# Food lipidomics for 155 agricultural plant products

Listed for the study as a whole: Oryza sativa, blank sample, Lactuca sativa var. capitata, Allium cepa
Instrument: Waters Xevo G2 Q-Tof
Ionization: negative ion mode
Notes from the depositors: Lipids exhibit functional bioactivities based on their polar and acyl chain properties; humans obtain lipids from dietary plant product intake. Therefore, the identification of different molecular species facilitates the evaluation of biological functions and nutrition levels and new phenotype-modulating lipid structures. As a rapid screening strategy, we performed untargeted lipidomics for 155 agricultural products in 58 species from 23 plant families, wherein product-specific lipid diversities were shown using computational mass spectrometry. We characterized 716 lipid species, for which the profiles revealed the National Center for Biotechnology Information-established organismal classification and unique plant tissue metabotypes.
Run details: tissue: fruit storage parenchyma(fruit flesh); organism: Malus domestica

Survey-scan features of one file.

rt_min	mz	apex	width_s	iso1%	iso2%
12.22	121.042	1.6e2	5	-	-
12.23	159.063	2.6e2	3	-	-
12.23	159.982	1.4e2	1	-	-
12.23	197.810	3.6e2	5	-	-
12.23	123.057	1.4e2	8	-	-
12.23	139.003	1.2e2	3	-	-
12.24	485.287	2.7e2	1	-	-
12.24	344.193	1.9e2	1	-	-
12.24	146.967	4.5e2	1	-	-
12.24	160.895	1.3e2	2	-	-
12.24	127.052	1.0e2	1	-	-
12.25	144.881	4.5e2	3	-	-
12.25	162.894	1.4e2	1	-	-
12.25	119.948	1.0e2	2	-	-
12.26	167.876	1.0e2	1	-	-
12.27	146.881	3.1e2	2	-	-
12.28	320.719	4.1e2	5	-	-
12.28	122.040	3.1e2	2	-	-
12.28	243.900	2.6e2	3	-	-
12.28	231.932	2.0e2	3	-	-
12.28	257.823	1.3e2	3	-	-
12.28	226.899	9.5e1	2	-	-
12.29	300.205	2.2e2	1	-	-
12.29	115.005	2.2e2	4	-	-
12.29	101.933	1.0e2	2	-	-
12.30	119.025	1.3e2	2	-	-
12.30	144.884	4.3e2	1	-	-
12.30	123.057	2.4e2	2	-	-
12.30	671.455	1.6e2	2	-	-
12.31	322.714	4.1e2	7	-	-
12.31	115.001	2.2e2	2	-	-
12.31	217.986	1.5e2	1	-	-
12.32	106.041	1.8e2	2	-	-
12.33	320.713	3.7e2	2	-	-
12.33	136.052	1.0e2	3	-	-
12.33	195.810	9.2e1	2	-	-
12.33	324.715	2.2e2	1	-	-
12.33	255.824	1.9e2	3	-	-
12.33	243.907	1.5e2	2	-	-
12.35	148.053	1.7e2	3	-	-
12.36	221.847	2.4e2	2	-	-
12.36	157.934	1.6e2	2	-	-
12.36	119.948	1.7e2	2	-	-
12.37	195.818	1.9e2	2	-	-
12.37	144.881	3.7e2	3	-	-
12.38	318.713	1.2e2	5	-	-
12.38	320.719	4.1e2	3	-	-
12.38	197.809	2.4e2	3	-	-
12.40	187.941	1.3e2	3	-	-
12.41	221.849	3.2e2	2	-	-
12.41	101.932	2.5e2	1	-	-
12.41	212.853	1.0e2	2	-	-
12.42	144.883	3.3e2	3	-	-
12.42	669.446	1.6e2	1	-	-
12.43	219.845	2.2e2	2	-	-
12.43	127.055	1.1e2	1	-	-
12.44	180.867	1.4e2	1	-	-
12.44	695.460	2.8e2	2	-	-
12.44	670.456	1.1e2	7	-	-
12.45	139.010	1.1e2	2	-	-
12.45	219.848	3.0e2	3	-	-
12.45	179.862	1.3e2	3	-	-
12.45	286.760	2.0e2	2	-	-
12.46	320.716	4.3e2	3	-	-
12.46	107.029	2.0e2	2	-	-
12.46	124.050	1.0e2	2	-	-
12.47	322.715	4.1e2	6	-	-
12.47	148.052	1.6e2	2	-	-
12.47	669.448	2.5e2	2	-	-
12.47	144.926	2.0e2	1	-	-
12.47	201.961	1.5e2	2	-	-
12.47	492.108	1.0e2	3	-	-
12.48	197.807	3.4e2	1	-	-
12.49	195.817	2.9e2	2	-	-
12.49	130.041	1.8e2	2	-	-
12.49	320.720	3.8e2	3	-	-
12.49	101.933	1.4e2	3	-	-
12.50	671.458	9.8e1	3	-	-
12.50	221.852	2.7e2	2	-	-
12.50	187.942	2.4e2	1	-	-
12.51	134.898	9.1e1	3	-	-
12.51	144.883	3.3e2	2	-	-
12.52	123.055	1.2e2	2	-	-
12.52	158.896	1.2e2	3	-	-
12.53	322.714	4.3e2	1	-	-
12.53	135.053	1.2e2	1	-	-
12.53	695.473	3.5e2	2	-	-
12.54	324.712	2.2e2	2	-	-
12.54	243.958	1.9e2	2	-	-
12.54	136.054	1.9e2	1	-	-
12.54	199.810	1.4e2	1	-	-
12.54	107.028	1.1e2	1	-	-
12.55	124.055	2.0e2	3	-	-
12.55	110.036	1.7e2	2	-	-
12.56	144.886	4.0e2	2	-	-
12.56	695.462	2.9e2	2	-	-
12.56	139.006	1.7e2	6	-	-
12.56	106.045	1.4e2	1	-	-
12.56	185.913	1.3e2	2	-	-
12.57	142.881	4.5e2	5	-	-
12.57	195.073	1.6e2	2	-	-
12.57	299.199	4.0e2	2	-	-
12.57	106.041	1.4e2	1	-	-
12.57	195.807	1.3e2	2	-	-
12.58	133.012	3.7e2	2	-	-
12.59	300.208	1.1e2	2	-	-
12.60	159.979	2.1e2	2	-	-
12.60	107.023	1.5e2	2	-	-
12.61	157.932	1.2e2	2	-	-
12.61	245.898	1.2e2	2	-	-
12.62	136.055	2.2e2	2	-	-
12.62	322.716	4.6e2	8	-	-
12.62	691.429	2.4e2	3	-	-
12.62	187.941	2.1e2	3	-	-
12.62	162.896	2.8e2	1	-	-
12.62	121.040	1.5e2	2	-	-
12.63	146.965	3.2e2	3	-	-
12.63	107.029	1.2e2	1	-	-
12.64	695.450	2.0e2	2	-	-
12.64	110.043	1.2e2	3	-	-
12.64	133.012	3.3e2	1	-	-
12.64	123.059	2.1e2	2	-	-
12.64	245.963	1.1e2	2	-	-
12.66	115.004	2.5e2	2	-	-
12.66	101.935	1.5e2	2	-	-
12.66	142.885	3.9e2	2	-	-
12.66	693.456	1.4e2	2	-	-
12.67	693.441	1.9e2	2	-	-
12.67	320.712	4.1e2	3	-	-
12.67	691.440	3.4e2	3	-	-
12.67	669.463	3.0e2	2	-	-
12.67	231.935	2.4e2	3	-	-
12.67	121.034	1.1e2	3	-	-
12.67	697.473	9.4e1	2	-	-
12.67	243.953	1.4e2	2	-	-
12.68	157.049	3.5e2	2	-	-
12.68	696.459	2.6e2	3	-	-
12.68	695.480	2.4e2	3	-	-
12.69	243.897	1.4e2	2	-	-
12.70	671.462	3.9e2	2	-	-
12.70	182.836	2.3e2	4	-	-
12.71	146.966	3.8e2	4	-	-
12.71	136.053	2.0e2	2	-	-
12.71	151.054	1.4e2	2	-	-
12.72	148.054	1.0e2	2	-	-
12.72	134.896	3.2e2	2	-	-
12.72	324.713	3.2e2	3	-	-
12.73	669.458	3.8e2	3	-	-
12.73	145.050	1.1e2	2	-	-
12.74	322.720	4.0e2	5	-	-
12.74	255.826	1.5e2	3	-	-
12.74	138.023	1.2e2	2	-	-
12.74	121.047	1.1e2	2	-	-
12.74	697.483	1.0e2	1	-	-
12.74	158.977	4.7e2	3	-	-
12.74	255.821	2.0e2	3	-	-
12.75	671.466	2.3e2	3	-	-
12.75	221.843	4.4e2	3	-	-
12.75	187.948	3.3e2	2	-	-
12.76	261.886	3.1e2	3	-	-
12.76	137.013	1.4e2	3	-	-
12.76	318.717	1.3e2	5	-	-
12.76	219.850	4.1e2	3	-	-
12.76	693.449	2.1e2	2	-	-
12.76	107.021	2.6e2	2	-	-
12.77	669.446	4.0e2	3	-	-
12.77	160.839	1.3e2	3	-	-
12.77	286.753	9.3e1	3	-	-
12.78	106.042	2.2e2	2	-	-
12.78	187.941	2.1e2	2	-	-
12.78	288.753	1.6e2	2	-	-
12.79	691.430	2.6e2	2	-	-
12.79	255.827	1.6e2	2	-	-
12.79	221.847	2.7e2	3	-	-
12.79	324.719	2.8e2	2	-	-
12.80	261.900	2.7e2	2	-	-
12.80	696.471	1.5e2	3	-	-
12.80	130.041	1.4e2	3	-	-
12.81	187.863	2.1e2	4	-	-
12.81	672.466	1.1e2	3	-	-
12.83	1260.745	2.4e2	2	-	-
12.83	137.007	1.9e2	2	-	-
12.83	107.024	1.5e2	2	-	-
12.84	159.890	9.4e1	3	-	-
12.84	141.871	1.6e2	3	-	-
12.84	174.952	9.8e1	2	-	-
12.84	318.721	2.3e2	2	-	-
12.85	671.468	3.2e2	1	-	-
12.86	324.715	3.6e2	2	-	-
12.86	255.827	1.9e2	3	-	-
12.87	322.712	4.0e2	3	-	-
12.87	197.805	1.7e2	2	-	-
12.87	143.865	1.0e2	1	-	-
12.87	187.866	2.4e2	3	-	-
12.87	261.895	2.1e2	2	-	-
12.88	243.889	3.0e2	2	-	-
12.88	158.975	2.9e2	6	-	-
12.88	133.017	4.6e2	8	-	-
12.88	671.462	2.9e2	1	-	-
12.88	299.201	1.5e2	3	-	-
